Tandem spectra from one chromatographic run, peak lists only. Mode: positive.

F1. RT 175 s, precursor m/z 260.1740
89.0382:14 105.0757:18 120.0893:18 146.0520:13 147.0713:52 154.0716:16 158.0654:17 159.0720:100 160.0768:27 162.0578:27 168.0808:17 175.0653:65 176.0660:26 185.0594:10 186.0878:37 188.0750:14 190.0862:32 211.0622:15 224.0932:12 229.1315:13 242.1545:26 258.0610:18 258.1532:20

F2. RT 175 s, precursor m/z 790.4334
86.0986:6 98.0742:5 120.0789:5 127.0901:4 135.0068:4 136.0779:7 155.0844:8 173.0874:9 183.1419:5 217.1348:14 229.1558:57 230.1570:8 233.1300:26 239.1384:4 245.1355:8 261.1265:23 267.1096:4 270.1453:16 286.1763:33 287.1835:8 339.1629:4 358.1852:4 361.1511:6 365.2208:10 383.2323:100 384.2342:20 385.2337:7 390.1868:4 399.2034:5 400.2050:6 408.1956:19 495.1607:6 530.2987:28 531.3071:10 531.8315:4 563.2574:4

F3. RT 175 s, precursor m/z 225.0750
130.0463:8 152.0526:7 153.0493:13 171.0525:5 178.0338:7 179.0607:100 179.1621:4 180.0587:25 181.0747:26 207.0575:50 208.0602:18 209.0665:12

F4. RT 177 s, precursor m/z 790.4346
120.0848:6 127.0399:3 127.0902:7 136.0782:8 155.0828:10 183.1416:5 217.1335:8 229.1576:62 230.1652:7 233.1315:21 234.1321:4 245.1285:10 252.1456:5 253.1388:3 261.1225:10 262.1322:3 270.1454:4 286.1797:33 287.1806:3 318.1371:4 337.2299:3 338.2258:4 365.2211:9 383.2314:100 384.2359:20 385.2308:7 408.1940:8 449.8621:3 452.4211:3 505.2486:5 530.3013:21 531.3029:3 532.3025:4 562.2535:3 563.2675:3 627.3511:4

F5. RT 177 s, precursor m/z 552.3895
70.0663:4 86.0961:3 98.0617:2 130.0537:3 167.0824:2 168.1608:2 170.0619:2 183.1521:24 184.1552:3 211.1460:39 213.0861:2 217.1277:3 229.1572:100 230.1559:11 244.1281:3 276.1661:2 306.2209:3 309.6685:2 312.1752:2 317.0939:2 324.2307:8 325.2323:4 341.6865:2 342.2430:7 373.6508:2 382.0645:2 417.1638:3 439.2049:2

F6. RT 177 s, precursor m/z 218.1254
101.0380:13 116.0514:7 130.0646:11 142.1502:9 144.0531:13 145.0606:12 146.0648:14 158.0550:53 159.0689:100 160.0733:34 162.0576:17 169.0824:9 172.0757:6 174.0588:8 175.0682:33 176.0843:15 177.1081:9 186.0833:14 187.1030:8 200.1103:11 216.1341:17

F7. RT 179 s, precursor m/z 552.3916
86.1009:4 98.0436:4 99.0676:2 183.1512:34 184.1529:5 211.1456:56 212.1492:5 213.1600:2 229.1571:100 230.1623:16 231.1550:3 306.2222:6 308.2112:2 324.2321:6 342.2354:3 343.2368:2 393.2737:3 411.8158:3 421.2793:3 439.2924:2

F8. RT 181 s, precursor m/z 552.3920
70.0668:11 71.0727:2 86.1018:7 98.0613:2 148.0932:2 165.1511:2 167.1149:3 183.1517:25 184.1514:8 197.1637:2 211.1457:61 212.1522:5 213.1628:2 214.0916:2 217.1243:2 229.1574:100 230.1615:18 231.1588:2 241.1135:2 269.1654:2 296.2354:2 306.2194:8 307.2158:3 309.2078:2 324.2268:16 325.2393:3 342.2464:5 349.1493:2 390.4447:2 422.2852:2 443.1928:2 552.3946:3

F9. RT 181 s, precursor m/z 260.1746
129.1100:7 129.9370:6 130.0605:8 143.0882:9 146.0587:17 147.0726:34 148.0776:5 157.0527:9 158.0609:19 159.0705:28 160.0789:13 162.0548:39 163.0606:10 172.0763:9 173.0840:11 174.0872:6 175.0661:100 176.0692:26 183.0572:9 184.0717:7 185.0850:5 186.0898:14 188.0734:53 189.0838:5 198.0932:7 200.0736:8 214.1196:8 226.1299:8 228.1474:8 258.1526:9

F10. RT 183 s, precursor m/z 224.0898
102.0142:3 116.9526:4 125.0432:4 152.0448:5 153.0405:4 170.0573:6 177.0146:5 178.0338:4 179.0632:100 180.0632:18 181.0787:8 195.0773:6 196.0847:8 197.0832:9 198.0803:4 207.0548:57 208.0538:3 209.0665:4 214.0641:4 224.0932:3

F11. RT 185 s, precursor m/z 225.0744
128.0476:10 151.0402:8 152.0525:9 153.0603:5 159.0806:8 171.0607:8 178.0388:6 179.0623:100 180.0598:22 196.0935:6 197.0766:16 198.0802:6 207.0567:41 208.0629:15 225.0707:9

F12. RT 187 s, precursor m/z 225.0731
120.0510:12 125.0431:6 130.0462:5 131.0513:6 137.1035:6 145.0604:9 152.0534:12 153.0445:6 154.0556:5 159.0725:11 170.0616:7 178.0345:28 179.0621:100 180.0616:30 197.0677:18 207.0561:22 208.0600:15 223.0350:6

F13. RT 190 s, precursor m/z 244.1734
143.0714:7 158.0614:7 159.0695:36 160.0749:8 172.0797:6 173.0678:6 176.0775:10 184.0888:6 185.0770:8 186.0632:12 196.0760:9 197.0860:6 242.1523:4 244.1760:100

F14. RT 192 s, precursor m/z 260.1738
118.0492:4 128.0549:4 133.0549:5 143.0712:5 144.0432:12 146.0642:23 146.9512:2 147.0638:28 158.0580:8 159.0687:53 160.0755:12 162.0592:18 163.0610:3 167.9568:3 172.0744:13 173.0838:8 174.0518:10 175.0644:100 176.0689:20 178.0678:5 183.0747:6 184.0743:6 186.0931:19 187.1069:4 188.0717:36 189.0787:16 196.0757:7 201.1153:5 212.1062:5 214.1336:6 242.1544:5 258.1531:7

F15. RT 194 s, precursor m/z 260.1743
98.0614:6 120.0542:5 130.0679:5 133.0575:5 135.0584:3 146.0605:13 147.0672:6 148.0736:5 158.0618:9 159.0698:51 160.0709:20 162.0562:5 172.0730:25 174.0694:6 175.0647:100 176.0696:18 177.0397:4 186.0921:17 187.0971:8 188.0710:32 189.0798:17 195.0592:6 198.0906:10 199.1041:4 200.1038:4 214.1107:5 215.1377:4 258.1866:8

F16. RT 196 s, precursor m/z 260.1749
92.0647:3 105.0429:4 116.0511:3 118.0678:3 119.0714:2 129.0593:3 130.0655:6 146.0638:9 147.0702:25 148.0700:4 156.0797:4 158.0624:6 159.0693:43 160.0700:5 162.0596:17 171.0772:2 172.0735:13 173.0808:7 174.0780:3 175.0656:100 176.0713:17 183.0699:4 186.0901:17 187.0889:6 188.0701:15 189.0819:5 193.9834:3 198.0890:2 200.1054:2 202.0889:3 214.1290:3 228.1380:4 236.0429:2 241.1631:3 242.1640:3 258.1780:4

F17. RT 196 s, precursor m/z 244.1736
145.0526:8 158.0610:14 159.0672:40 160.0682:7 172.0813:41 174.0751:8 181.0954:10 184.0783:15 185.0824:13 192.0793:6 197.0886:10 199.0502:5 200.9885:6 211.1081:8 214.1290:5 224.1090:4 242.1523:19 244.1717:100

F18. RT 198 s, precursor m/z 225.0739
128.0529:3 129.0398:3 130.0680:3 138.0006:2 152.0506:15 153.0466:10 154.0477:3 158.0611:2 159.0702:4 170.0589:4 171.0571:5 178.2123:2 179.0617:100 180.0662:34 181.0727:13 197.0721:3 198.0778:4 207.0576:21 208.0623:8 210.0907:3

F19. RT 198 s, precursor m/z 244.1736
104.0458:8 130.0607:7 140.0073:8 146.0602:5 158.0611:5 159.0706:84 160.0710:6 171.0690:7 172.0775:19 175.0580:8 176.0658:16 177.0568:6 184.0719:17 185.0913:8 186.0665:5 198.0892:5 200.0048:6 200.0769:11 210.0814:11 211.0990:5 242.1505:10 244.1735:100

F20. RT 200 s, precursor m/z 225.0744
152.0535:8 153.0471:7 170.0610:8 171.0593:5 179.0624:100 180.0670:20 181.0725:3 197.0722:3 207.0580:36 208.0613:9

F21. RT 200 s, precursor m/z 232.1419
73.9824:3 92.0648:5 116.0554:7 120.0474:9 130.0681:14 143.0788:3 144.0516:6 146.0680:3 158.0620:19 159.0702:100 160.0754:11 162.0582:13 162.1749:3 163.0661:8 172.0779:23 173.0830:4 175.0663:14 176.0703:3 179.0559:4 186.0937:56 188.0720:4 188.2381:3 198.0893:5 214.1294:4 230.1504:5

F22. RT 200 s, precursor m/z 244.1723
70.0663:8 118.0651:6 130.0717:6 158.0612:4 159.0706:26 160.0712:7 172.0793:14 173.0793:6 175.0693:6 176.0744:4 184.0785:9 185.0854:9 199.1014:7 210.1001:5 216.1115:8 231.1039:5 242.1567:7 244.1728:100

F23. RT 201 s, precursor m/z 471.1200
160.9919:3 165.0368:3 170.0618:2 207.0528:2 208.0630:3 212.1564:2 219.0264:2 244.1824:10 245.1895:4 246.1087:2 247.0510:100 248.0560:11 249.0505:3 253.0529:3 253.1893:2 265.0657:7 277.0565:2 280.1421:2 413.2795:2

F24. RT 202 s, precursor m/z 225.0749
152.0503:8 153.0484:6 170.0660:5 171.0591:4 179.0623:100 180.0632:26 181.0691:3 197.0750:9 207.0567:30 208.0597:9

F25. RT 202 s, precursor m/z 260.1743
116.0511:4 118.0718:4 129.0665:3 132.0821:6 133.0509:9 142.0586:3 144.0518:8 145.0986:3 146.0633:24 147.0683:11 148.0737:4 158.0655:12 159.0704:89 160.0708:19 162.0574:26 172.0747:14 173.0841:7 174.0840:4 175.0655:100 176.0684:21 177.0821:3 180.0807:4 184.0763:3 186.0928:47 187.0869:6 188.0731:39 189.0776:4 198.0933:5 200.1086:4 202.0925:5 202.1650:4 216.1163:4 230.1257:4 242.1838:4 245.1890:3 258.1511:10

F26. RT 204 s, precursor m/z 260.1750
94.0631:3 118.0683:3 119.0783:3 121.0480:4 130.0684:5 142.0814:3 144.0536:4 146.0638:19 147.0717:50 148.0741:3 156.0796:3 158.0594:10 159.0713:62 160.0749:10 162.0583:18 163.0607:9 172.0760:25 173.0872:3 175.0655:100 176.0692:17 177.0724:3 184.0738:9 185.0781:3 186.0919:23 187.0955:5 188.0741:26 189.0814:9 198.0944:6 199.0925:6 200.1118:5 202.0835:5 203.0543:3 207.0708:3 215.1189:3 228.1351:5 258.1505:6

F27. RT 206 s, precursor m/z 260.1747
93.0643:3 120.0781:3 121.0971:3 130.0388:2 136.0752:3 143.0709:4 144.0486:3 146.0618:23 147.0677:8 148.0654:3 158.0594:13 159.0692:46 160.0695:4 161.0563:3 162.0556:29 163.0688:3 172.0764:22 172.1377:3 175.0653:100 176.0709:21 177.0652:8 181.1087:2 184.0777:3 185.0908:2 186.0929:18 187.0914:8 188.0729:31 189.0713:4 190.0877:2 198.0908:5 198.9332:2 200.1082:4 204.1003:3 214.1247:4 258.1673:3

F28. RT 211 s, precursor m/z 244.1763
130.0680:5 146.0679:7 147.0634:7 154.0877:7 158.0611:7 159.0709:100 160.0719:20 172.0808:47 173.0862:9 175.0664:16 176.0743:4 183.0701:5 184.0764:20 185.0863:13 186.0886:6 187.0678:5 198.0802:7 199.0953:5 201.0791:6 242.1604:10

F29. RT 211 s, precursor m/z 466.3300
76.0415:38 119.0854:12 121.1042:11 145.1035:15 158.0851:20 161.1293:12 169.1018:14 170.0700:13 173.1346:13 175.1468:11 177.1247:11 181.1003:11 183.1218:19 184.1272:12 185.1347:27 199.1546:33 201.1637:14 209.1341:34 213.1670:39 215.1806:11 217.0777:11 225.1665:11 227.1584:13 239.1837:20 241.1958:41 244.1622:13 277.2022:31 280.0032:14 294.2387:14 295.2420:43 319.2385:14 337.2533:100 338.2589:23 339.2628:18 412.2873:80 413.2863:43

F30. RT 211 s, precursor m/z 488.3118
161.1293:95 189.1311:57 232.1418:57 233.9323:62 234.1273:57 242.1543:45 243.1473:100 245.1494:69 260.1676:45 267.0677:55 281.1885:60 282.1835:57 321.2730:45 342.0276:62 356.9593:52 408.2920:69 412.2690:90 413.2631:93 431.2770:57 470.3030:79 473.2787:52

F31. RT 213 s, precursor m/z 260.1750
103.0597:2 116.0518:4 130.0682:6 144.0409:3 146.0630:17 147.0704:33 148.0727:3 155.0858:2 158.0619:14 159.0700:59 160.0756:9 162.0589:19 172.0745:23 173.0787:6 174.0795:3 175.0654:100 176.0712:16 177.0789:3 183.0656:4 184.0739:5 185.0812:2 186.0908:27 187.0959:8 188.0741:29 189.0789:7 198.0953:3 200.1072:3 204.1731:3 211.2100:2 214.1258:3 242.1598:3 258.1541:6

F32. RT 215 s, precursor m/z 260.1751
104.0496:2 119.0737:4 120.0471:2 130.0698:5 146.0630:21 147.0700:23 148.0715:5 158.0616:12 159.0695:70 160.0739:9 162.0572:17 163.0606:2 168.0838:3 170.0530:2 172.0773:19 173.0839:8 174.0626:5 175.0647:100 176.0677:20 183.0647:2 184.0781:11 186.0919:38 187.0820:4 188.0700:19 189.0791:6 198.0915:4 200.0971:3 216.1109:3 233.1817:2 242.1572:4 251.1135:3 258.1589:9

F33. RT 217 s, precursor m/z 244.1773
103.0662:3 119.0714:2 130.0679:3 145.0641:3 146.0632:4 159.0701:64 160.0738:15 161.0750:2 167.0656:3 172.0784:39 173.0800:5 174.0875:2 175.0616:4 177.0666:2 184.0771:16 185.0867:7 186.0909:5 202.1651:3 242.1610:8 244.1735:100

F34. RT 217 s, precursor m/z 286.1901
92.0525:11 121.0480:12 142.0663:12 157.0848:9 158.0617:19 159.0712:100 160.0759:14 162.0692:11 167.0326:8 170.0585:10 172.0762:30 174.0599:5 175.0690:16 176.0657:9 177.0398:14 184.0762:10 185.1111:8 186.0902:22 188.0742:21 198.0938:24 202.0835:9 212.1282:10 214.1291:9 216.0964:6 228.0899:7 240.1347:6 268.0999:9 268.1730:34 270.1865:69 271.1879:9 284.1837:9

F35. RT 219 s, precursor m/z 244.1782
130.0679:5 131.0731:2 144.0562:3 146.0627:3 158.0624:4 158.1492:2 159.0704:100 160.0760:6 162.0553:3 168.0857:3 169.0879:3 172.0786:27 173.0807:7 175.0621:4 177.0300:2 184.0744:15 185.0829:5 186.0875:7 226.1135:2 242.1585:12

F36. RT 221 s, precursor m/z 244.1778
117.0557:3 120.0470:3 130.0677:6 145.0524:2 158.0639:3 159.0708:100 160.0732:15 168.0803:8 172.0764:25 173.0857:6 175.0668:5 184.0766:12 185.0821:8 186.0806:2 242.1576:7

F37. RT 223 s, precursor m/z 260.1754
116.0509:4 120.0470:5 130.0677:6 144.0459:6 146.0650:8 147.0695:10 148.0722:3 154.0646:3 158.0614:14 159.0700:100 160.0721:14 162.0573:24 163.0621:5 172.0774:35 173.0819:9 174.0535:3 175.0651:95 176.0710:15 177.0748:3 184.0759:5 186.0924:46 187.0921:4 188.0762:11 189.0753:4 198.0925:5 200.0995:4 214.1248:4 242.1543:5 258.1601:8

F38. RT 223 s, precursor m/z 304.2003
120.0400:7 154.1027:6 158.0607:7 159.0723:20 173.0671:10 174.0527:13 175.0654:11 176.0721:15 177.1328:9 184.0802:6 192.0878:8 196.0841:10 202.0992:8 268.1725:10 284.1817:10 285.1891:5 286.1862:100 286.8602:8 287.1917:20 302.1748:17

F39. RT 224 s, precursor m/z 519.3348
159.0705:10 214.1194:2 243.1666:3 250.9113:3 258.1519:5 260.1674:100 261.1685:16 262.1658:3 270.1911:6 272.1962:2 359.1538:2 489.2052:3 516.1292:2

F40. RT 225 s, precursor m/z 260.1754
130.0653:4 144.0468:5 145.0511:3 146.0625:11 147.0692:18 158.0625:20 159.0703:100 160.0745:13 162.0572:19 163.0602:5 172.0790:35 173.0814:6 175.0655:62 176.0712:13 184.0752:3 186.0916:46 187.0909:5 188.0726:14 189.0750:3 198.0955:5 199.0937:2 200.1075:4 202.0834:4 214.1276:2 242.1563:4 258.1600:4

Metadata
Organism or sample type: Pseudomonas aeruginosa
MS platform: microTOF LC
Study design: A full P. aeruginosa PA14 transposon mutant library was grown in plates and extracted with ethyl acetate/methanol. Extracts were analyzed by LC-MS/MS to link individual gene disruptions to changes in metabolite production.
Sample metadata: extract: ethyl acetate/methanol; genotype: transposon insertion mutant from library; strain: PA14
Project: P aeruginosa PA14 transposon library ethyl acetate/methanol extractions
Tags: proteomics
